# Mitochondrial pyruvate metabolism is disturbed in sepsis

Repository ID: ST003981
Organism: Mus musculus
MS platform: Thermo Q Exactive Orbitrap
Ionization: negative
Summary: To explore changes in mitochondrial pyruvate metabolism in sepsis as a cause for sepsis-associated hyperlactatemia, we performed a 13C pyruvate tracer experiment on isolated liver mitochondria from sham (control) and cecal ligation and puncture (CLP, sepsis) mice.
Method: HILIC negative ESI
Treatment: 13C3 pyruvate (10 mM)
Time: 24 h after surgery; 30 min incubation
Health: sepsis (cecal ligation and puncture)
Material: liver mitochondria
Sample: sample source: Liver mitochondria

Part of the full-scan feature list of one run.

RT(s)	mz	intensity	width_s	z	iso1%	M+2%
776	238.108	8.4e5	89	-	-	-
777	212.075	1.6e7	3	-	-	-
778	116.929	1.6e7	7	-	-	-
778	161.046	7.2e6	52	-	-	-
778	158.082	3.1e6	108	-	-	-
778	242.139	2.7e6	89	-	-	-
778	322.043	2.2e6	17	1	9	-
778	432.046	1.3e6	67	-	-	-
778	259.129	1.1e6	15	-	-	-
778	147.030	1.0e6	7	-	-	-
778	302.159	7.8e5	81	-	-	-
780	101.024	1.6e7	2	-	-	-
780	89.049	8.5e5	60	-	-	-
781	212.075	1.3e7	3	-	-	-
781	379.121	1.3e6	7	-	-	-
782	612.350	7.4e5	28	-	-	-
786	112.986	1.1e7	14	-	-	-
786	127.040	3.8e6	68	1	7	-
787	212.075	1.6e7	9	-	-	-
787	117.019	5.6e6	13	-	-	-
787	167.069	2.3e6	2	-	-	-
787	169.051	1.8e6	62	1	8	-
787	125.061	1.4e6	66	-	-	-
787	147.030	1.0e6	6	-	-	-
787	145.074	5.9e5	4	-	-	-
787	185.045	5.2e5	8	-	-	-
788	379.154	5.4e5	24	-	-	-
790	117.019	8.4e6	3	-	-	-
790	379.121	2.0e6	10	-	-	-
791	379.150	8.5e5	22	-	-	-
792	401.116	1.2e7	29	1	15	-
792	380.132	2.3e6	26	-	-	-
792	119.026	1.4e6	3	-	-	-
792	147.030	1.3e6	5	-	-	-
794	379.147	2.3e6	25	1	13	-
794	479.060	2.3e6	20	1	18	-
794	99.009	1.5e6	3	-	-	-
794	759.277	6.2e5	15	1	35	-
795	379.123	2.0e6	13	-	-	-
795	147.030	1.4e6	3	-	-	-
795	781.259	1.0e6	17	-	-	-
795	578.330	1.1e6	33	1	31	-
796	436.052	6.3e5	26	-	-	-
796	611.145	1.2e6	19	1	22	-
799	90.019	1.6e7	8	-	-	-
800	103.004	3.2e6	24	-	-	-
801	147.030	1.9e6	6	-	-	-
801	379.124	1.0e6	8	-	-	-
801	261.123	6.0e5	47	-	-	-
802	323.027	1.0e6	34	-	-	-
803	150.056	1.1e6	306	-	-	-
803	120.029	8.6e6	9	-	-	-
803	423.098	6.7e5	45	-	-	-
803	190.036	6.5e5	18	-	-	-
804	115.040	1.1e7	13	-	-	-
804	126.020	7.4e5	39	-	-	-
805	247.056	1.2e6	22	-	-	-
805	212.075	1.5e7	17	-	-	-
806	90.019	1.5e7	12	-	-	-
806	116.929	1.4e7	9	-	-	-
806	121.033	1.1e7	18	-	-	-
806	119.026	9.0e6	18	-	-	-
806	118.023	4.1e6	21	-	-	-
806	146.046	1.8e6	18	-	-	-
807	115.040	1.4e7	2	-	-	-
807	261.072	1.5e6	20	-	-	-
807	90.019	1.5e7	2	-	-	-
807	112.986	1.3e7	29	1	2	-
808	362.049	1.1e6	16	1	13	-
809	141.017	1.5e7	10	-	-	-
809	212.075	1.5e7	3	-	-	-
809	190.054	2.1e6	17	-	-	-
809	226.108	1.1e6	36	-	-	-
809	192.061	9.3e5	18	-	-	-
809	212.910	7.6e5	18	-	-	-
811	116.929	1.4e7	6	-	-	-
811	133.014	1.3e7	9	-	-	-
811	147.030	4.3e6	10	-	-	-
812	182.082	8.9e5	214	-	-	-
812	275.088	8.1e5	22	-	-	-
814	379.124	5.8e5	11	-	-	-
815	217.002	8.4e5	20	-	-	-
815	629.135	7.6e5	20	1	24	-
816	417.081	5.2e6	16	1	14	-
816	191.020	2.2e6	63	-	-	-
817	212.075	1.5e7	9	-	-	-
819	141.017	1.5e7	10	-	-	-
819	116.929	1.4e7	10	-	-	-
819	228.196	5.6e5	89	-	-	-
820	274.165	8.6e5	92	1	17	-
821	179.035	2.1e6	23	1	10	-
822	212.075	1.5e7	3	-	-	-
822	191.092	1.2e6	45	-	-	-
823	433.054	2.3e6	20	-	-	-
823	479.060	1.2e6	17	1	17	-
826	147.030	1.2e7	12	-	-	-
827	116.929	1.3e7	4	-	-	-
827	137.028	1.2e7	6	-	-	-
827	161.082	1.2e6	66	-	-	-
828	115.921	1.6e7	3	-	-	-
